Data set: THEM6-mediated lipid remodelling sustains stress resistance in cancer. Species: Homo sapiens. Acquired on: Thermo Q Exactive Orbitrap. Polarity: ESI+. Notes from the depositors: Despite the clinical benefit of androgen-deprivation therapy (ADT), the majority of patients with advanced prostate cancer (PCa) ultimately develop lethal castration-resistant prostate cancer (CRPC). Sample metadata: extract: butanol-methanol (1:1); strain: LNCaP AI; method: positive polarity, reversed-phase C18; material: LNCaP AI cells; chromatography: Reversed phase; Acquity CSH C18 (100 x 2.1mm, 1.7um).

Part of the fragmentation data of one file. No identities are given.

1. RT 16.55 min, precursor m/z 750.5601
| m/z | rel. int. |
|---|---|
| 688.831 | 3 |
| 392.850 | 2 |
| 272.186 | 2 |
| 259.054 | 2 |
| 168.059 | 2 |
| 140.937 | 2 |
| 121.050 | 2 |
| 88.112 | 100 |
| 70.891 | 2 |
| 54.917 | 1 |

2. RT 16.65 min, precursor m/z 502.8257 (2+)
| m/z | rel. int. |
|---|---|
| 948.037 | 2 |
| 942.763 | 1 |
| 540.902 | 1 |
| 404.848 | 76 |
| 386.837 | 100 |
| 382.866 | 2 |
| 368.827 | 29 |
| 306.871 | 14 |
| 288.858 | 2 |
| 284.889 | 57 |
| 266.878 | 21 |
| 262.908 | 3 |
| 164.930 | 28 |
| 122.134 | 1 |
| 111.189 | 1 |
| 92.433 | 1 |
| 88.391 | 1 |
| 88.112 | 22 |
| 87.975 | 1 |
| 74.597 | 1 |
| 74.593 | 1 |

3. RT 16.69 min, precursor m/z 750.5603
| m/z | rel. int. |
|---|---|
| 456.835 | 3 |
| 444.851 | 3 |
| 88.112 | 100 |
| 58.001 | 2 |

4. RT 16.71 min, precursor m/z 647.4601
| m/z | rel. int. |
|---|---|
| 647.461 | 100 |
| 302.021 | 4 |
| 281.017 | 5 |
| 195.984 | 4 |
| 174.108 | 3 |
| 132.057 | 4 |
| 108.982 | 4 |

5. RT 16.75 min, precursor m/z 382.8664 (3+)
| m/z | rel. int. |
|---|---|
| 382.865 | 2 |
| 364.855 | 4 |
| 346.846 | 3 |
| 284.889 | 100 |
| 266.878 | 44 |
| 262.907 | 20 |
| 244.897 | 8 |
| 164.930 | 68 |
| 142.948 | 9 |

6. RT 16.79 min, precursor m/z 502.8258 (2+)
| m/z | rel. int. |
|---|---|
| 941.883 | 1 |
| 920.466 | 2 |
| 898.623 | 2 |
| 404.848 | 85 |
| 386.837 | 100 |
| 382.866 | 2 |
| 368.827 | 24 |
| 357.938 | 1 |
| 345.767 | 1 |
| 306.871 | 13 |
| 288.861 | 2 |
| 284.889 | 71 |
| 266.877 | 16 |
| 182.261 | 1 |
| 164.930 | 25 |
| 111.808 | 1 |
| 101.761 | 1 |
| 88.925 | 1 |
| 88.112 | 21 |
| 82.933 | 1 |
| 81.616 | 1 |
| 71.543 | 1 |

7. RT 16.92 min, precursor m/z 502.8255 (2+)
| m/z | rel. int. |
|---|---|
| 404.848 | 73 |
| 386.837 | 100 |
| 382.865 | 4 |
| 368.826 | 24 |
| 337.050 | 2 |
| 306.870 | 11 |
| 284.889 | 57 |
| 266.878 | 19 |
| 264.271 | 1 |
| 262.908 | 1 |
| 243.331 | 1 |
| 164.930 | 27 |
| 126.908 | 1 |
| 107.940 | 1 |
| 103.167 | 1 |
| 88.112 | 21 |
| 77.031 | 1 |

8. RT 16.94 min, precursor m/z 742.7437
| m/z | rel. int. |
|---|---|
| 608.745 | 12 |
| 574.092 | 7 |
| 546.786 | 65 |
| 528.779 | 100 |
| 512.544 | 6 |
| 510.771 | 49 |
| 492.750 | 6 |
| 428.925 | 6 |
| 426.826 | 9 |
| 263.926 | 6 |
| 59.049 | 6 |

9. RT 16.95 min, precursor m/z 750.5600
| m/z | rel. int. |
|---|---|
| 684.728 | 3 |
| 617.333 | 3 |
| 112.149 | 2 |
| 88.112 | 100 |

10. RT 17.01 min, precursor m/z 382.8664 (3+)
| m/z | rel. int. |
|---|---|
| 382.866 | 2 |
| 364.856 | 4 |
| 346.846 | 5 |
| 284.889 | 100 |
| 266.878 | 41 |
| 262.907 | 17 |
| 244.896 | 6 |
| 164.930 | 62 |
| 142.948 | 8 |

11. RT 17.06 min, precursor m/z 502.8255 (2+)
| m/z | rel. int. |
|---|---|
| 549.651 | 1 |
| 404.848 | 78 |
| 386.837 | 100 |
| 382.864 | 2 |
| 368.826 | 19 |
| 364.853 | 1 |
| 320.063 | 2 |
| 306.870 | 11 |
| 284.889 | 62 |
| 266.878 | 23 |
| 264.269 | 1 |
| 262.908 | 3 |
| 189.695 | 1 |
| 164.930 | 26 |
| 130.322 | 1 |
| 120.059 | 1 |
| 110.720 | 1 |
| 103.634 | 1 |
| 92.755 | 1 |
| 88.112 | 24 |
| 77.827 | 1 |

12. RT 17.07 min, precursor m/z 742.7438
| m/z | rel. int. |
|---|---|
| 546.790 | 62 |
| 528.779 | 100 |
| 513.029 | 6 |
| 510.768 | 43 |
| 426.832 | 8 |
| 408.823 | 8 |
| 117.090 | 7 |

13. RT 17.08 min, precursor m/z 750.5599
| m/z | rel. int. |
|---|---|
| 692.533 | 2 |
| 95.888 | 2 |
| 88.983 | 2 |
| 88.112 | 100 |
| 76.896 | 2 |
| 62.986 | 2 |

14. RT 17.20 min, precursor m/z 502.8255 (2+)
| m/z | rel. int. |
|---|---|
| 709.315 | 1 |
| 581.870 | 1 |
| 468.669 | 1 |
| 404.902 | 2 |
| 404.848 | 75 |
| 386.837 | 100 |
| 382.866 | 2 |
| 368.827 | 24 |
| 364.857 | 1 |
| 354.311 | 2 |
| 349.117 | 2 |
| 306.871 | 14 |
| 298.596 | 1 |
| 288.861 | 3 |
| 284.889 | 63 |
| 266.878 | 18 |
| 164.930 | 26 |
| 137.025 | 1 |
| 126.929 | 1 |
| 93.819 | 1 |
| 88.112 | 17 |

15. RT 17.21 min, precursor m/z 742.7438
| m/z | rel. int. |
|---|---|
| 546.787 | 76 |
| 528.779 | 100 |
| 510.766 | 29 |
| 492.755 | 7 |
| 426.832 | 10 |
| 408.817 | 7 |
| 209.080 | 6 |
| 174.982 | 5 |
| 167.868 | 6 |
| 109.914 | 6 |
| 107.850 | 5 |

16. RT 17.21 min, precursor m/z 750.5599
| m/z | rel. int. |
|---|---|
| 351.079 | 2 |
| 138.026 | 2 |
| 111.999 | 2 |
| 88.112 | 100 |
| 84.986 | 2 |

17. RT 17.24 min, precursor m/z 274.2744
| m/z | rel. int. |
|---|---|
| 274.274 | 100 |
| 262.868 | 1 |
| 91.367 | 1 |

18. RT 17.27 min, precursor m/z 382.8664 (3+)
| m/z | rel. int. |
|---|---|
| 382.866 | 3 |
| 364.855 | 5 |
| 346.844 | 3 |
| 284.889 | 100 |
| 266.878 | 49 |
| 262.907 | 21 |
| 244.897 | 7 |
| 164.930 | 74 |
| 142.948 | 8 |

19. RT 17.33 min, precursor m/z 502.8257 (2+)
| m/z | rel. int. |
|---|---|
| 691.784 | 1 |
| 660.518 | 2 |
| 655.863 | 2 |
| 522.099 | 2 |
| 432.025 | 1 |
| 404.848 | 86 |
| 386.837 | 100 |
| 382.867 | 3 |
| 368.826 | 24 |
| 308.402 | 1 |
| 306.871 | 13 |
| 284.889 | 73 |
| 266.879 | 22 |
| 262.907 | 3 |
| 202.294 | 1 |
| 195.547 | 1 |
| 188.316 | 1 |
| 164.930 | 28 |
| 151.531 | 1 |
| 91.374 | 3 |
| 88.112 | 20 |

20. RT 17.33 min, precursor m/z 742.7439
| m/z | rel. int. |
|---|---|
| 546.790 | 69 |
| 528.777 | 100 |
| 510.770 | 44 |
| 408.818 | 7 |
| 359.291 | 6 |
| 109.955 | 6 |
| 62.946 | 5 |

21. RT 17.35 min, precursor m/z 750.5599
| m/z | rel. int. |
|---|---|
| 733.860 | 3 |
| 547.114 | 2 |
| 162.964 | 2 |
| 137.040 | 2 |
| 88.112 | 100 |
| 59.049 | 2 |

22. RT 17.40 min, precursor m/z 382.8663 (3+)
| m/z | rel. int. |
|---|---|
| 382.865 | 2 |
| 364.855 | 6 |
| 346.845 | 4 |
| 284.889 | 100 |
| 266.878 | 44 |
| 262.907 | 18 |
| 244.897 | 6 |
| 164.930 | 67 |
| 142.948 | 8 |

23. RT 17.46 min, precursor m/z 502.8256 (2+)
| m/z | rel. int. |
|---|---|
| 587.523 | 2 |
| 569.708 | 1 |
| 480.204 | 1 |
| 404.848 | 70 |
| 386.837 | 100 |
| 382.865 | 3 |
| 368.827 | 24 |
| 306.871 | 11 |
| 305.208 | 1 |
| 288.862 | 2 |
| 284.889 | 55 |
| 266.878 | 18 |
| 264.270 | 2 |
| 262.908 | 4 |
| 247.151 | 1 |
| 168.508 | 1 |
| 164.930 | 25 |
| 143.507 | 1 |
| 140.157 | 1 |
| 120.963 | 1 |
| 109.246 | 1 |
| 105.895 | 1 |
| 102.757 | 1 |
| 88.112 | 18 |
| 86.197 | 1 |
| 83.451 | 1 |
| 82.918 | 1 |
| 77.157 | 1 |
| 74.207 | 1 |

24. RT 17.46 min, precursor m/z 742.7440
| m/z | rel. int. |
|---|---|
| 627.174 | 7 |
| 546.789 | 68 |
| 545.632 | 7 |
| 528.779 | 100 |
| 510.770 | 47 |
| 426.827 | 12 |
| 365.341 | 7 |
| 59.050 | 9 |

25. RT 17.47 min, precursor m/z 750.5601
| m/z | rel. int. |
|---|---|
| 534.767 | 2 |
| 453.912 | 2 |
| 417.046 | 2 |
| 308.079 | 2 |
| 95.972 | 2 |
| 88.879 | 2 |
| 88.112 | 100 |
| 55.059 | 2 |

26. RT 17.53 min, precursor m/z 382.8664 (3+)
| m/z | rel. int. |
|---|---|
| 382.866 | 3 |
| 364.854 | 5 |
| 346.844 | 4 |
| 284.889 | 100 |
| 266.878 | 43 |
| 262.907 | 18 |
| 244.896 | 6 |
| 164.930 | 70 |
| 142.948 | 9 |

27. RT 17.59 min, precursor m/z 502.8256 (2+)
| m/z | rel. int. |
|---|---|
| 843.667 | 2 |
| 817.074 | 1 |
| 470.175 | 1 |
| 404.848 | 76 |
| 386.837 | 100 |
| 368.826 | 20 |
| 357.534 | 2 |
| 306.872 | 11 |
| 288.859 | 1 |
| 284.889 | 59 |
| 266.878 | 17 |
| 264.270 | 1 |
| 262.906 | 2 |
| 250.667 | 1 |
| 176.868 | 1 |
| 164.930 | 21 |
| 134.803 | 1 |
| 115.154 | 1 |
| 91.374 | 4 |
| 88.112 | 22 |

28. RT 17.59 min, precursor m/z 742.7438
| m/z | rel. int. |
|---|---|
| 551.533 | 6 |
| 546.792 | 72 |
| 528.778 | 100 |
| 511.381 | 7 |
| 510.767 | 60 |
| 429.909 | 7 |
| 426.830 | 12 |
| 415.792 | 7 |
| 408.823 | 8 |
| 224.168 | 7 |
| 220.219 | 6 |
| 205.000 | 6 |
| 174.801 | 6 |
| 124.906 | 6 |
| 124.890 | 6 |
| 96.869 | 6 |
| 75.960 | 5 |
| 57.951 | 4 |
| 56.065 | 5 |

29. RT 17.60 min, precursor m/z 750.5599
| m/z | rel. int. |
|---|---|
| 456.772 | 2 |
| 413.659 | 2 |
| 105.898 | 2 |
| 88.112 | 100 |

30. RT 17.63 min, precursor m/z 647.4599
| m/z | rel. int. |
|---|---|
| 647.460 | 100 |
| 540.176 | 4 |
| 441.291 | 5 |
| 292.169 | 4 |
| 272.245 | 3 |
| 180.193 | 3 |
| 165.808 | 4 |

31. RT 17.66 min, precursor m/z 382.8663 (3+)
| m/z | rel. int. |
|---|---|
| 382.866 | 3 |
| 364.855 | 6 |
| 346.845 | 4 |
| 284.889 | 100 |
| 266.878 | 47 |
| 262.907 | 19 |
| 244.897 | 6 |
| 164.930 | 72 |
| 142.948 | 9 |
| 91.366 | 1 |

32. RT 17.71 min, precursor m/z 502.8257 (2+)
| m/z | rel. int. |
|---|---|
| 404.848 | 75 |
| 386.837 | 100 |
| 368.826 | 25 |
| 364.851 | 1 |
| 362.336 | 2 |
| 332.808 | 2 |
| 313.527 | 1 |
| 306.871 | 15 |
| 288.861 | 2 |
| 284.889 | 63 |
| 266.878 | 24 |
| 264.268 | 3 |
| 247.649 | 1 |
| 164.930 | 28 |
| 156.509 | 1 |
| 137.779 | 1 |
| 122.050 | 1 |
| 115.582 | 1 |
| 104.645 | 1 |
| 91.367 | 2 |
| 88.112 | 15 |
| 80.390 | 1 |

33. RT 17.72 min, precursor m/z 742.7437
| m/z | rel. int. |
|---|---|
| 551.889 | 6 |
| 546.786 | 51 |
| 528.777 | 100 |
| 510.767 | 43 |
| 492.756 | 10 |
| 448.809 | 9 |
| 408.819 | 7 |
| 221.753 | 5 |
| 220.062 | 6 |
| 216.089 | 5 |
| 123.135 | 5 |

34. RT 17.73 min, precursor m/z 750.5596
| m/z | rel. int. |
|---|---|
| 646.445 | 3 |
| 528.604 | 3 |
| 401.740 | 3 |
| 144.161 | 2 |
| 109.866 | 2 |
| 88.112 | 100 |
| 59.049 | 2 |

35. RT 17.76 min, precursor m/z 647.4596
| m/z | rel. int. |
|---|---|
| 647.459 | 100 |
| 581.338 | 4 |
| 525.725 | 4 |
| 441.290 | 8 |
| 281.985 | 4 |
| 262.270 | 4 |
| 208.250 | 4 |

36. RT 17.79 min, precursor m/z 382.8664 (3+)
| m/z | rel. int. |
|---|---|
| 382.866 | 3 |
| 364.857 | 5 |
| 346.844 | 4 |
| 284.889 | 100 |
| 266.878 | 46 |
| 262.907 | 17 |
| 244.897 | 6 |
| 164.930 | 74 |
| 142.948 | 8 |

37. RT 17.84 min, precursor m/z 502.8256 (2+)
| m/z | rel. int. |
|---|---|
| 982.749 | 1 |
| 558.456 | 2 |
| 465.634 | 1 |
| 404.848 | 77 |
| 404.504 | 1 |
| 386.837 | 100 |
| 382.865 | 3 |
| 368.827 | 23 |
| 346.418 | 1 |
| 344.296 | 1 |
| 306.872 | 13 |
| 288.862 | 2 |
| 284.889 | 62 |
| 266.878 | 23 |
| 264.268 | 2 |
| 262.907 | 2 |
| 209.283 | 1 |
| 164.930 | 27 |
| 153.640 | 1 |
| 133.817 | 1 |
| 117.313 | 1 |
| 91.375 | 3 |
| 88.112 | 14 |
| 83.731 | 1 |

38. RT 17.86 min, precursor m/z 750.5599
| m/z | rel. int. |
|---|---|
| 507.612 | 3 |
| 362.988 | 3 |
| 157.178 | 3 |
| 125.928 | 2 |
| 88.112 | 100 |

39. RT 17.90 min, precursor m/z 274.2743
| m/z | rel. int. |
|---|---|
| 274.274 | 100 |
| 256.261 | 1 |

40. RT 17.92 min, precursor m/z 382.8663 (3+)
| m/z | rel. int. |
|---|---|
| 382.866 | 3 |
| 364.855 | 5 |
| 346.844 | 4 |
| 284.889 | 100 |
| 266.878 | 40 |
| 262.907 | 17 |
| 244.896 | 6 |
| 164.930 | 63 |
| 142.948 | 9 |
| 91.368 | 2 |
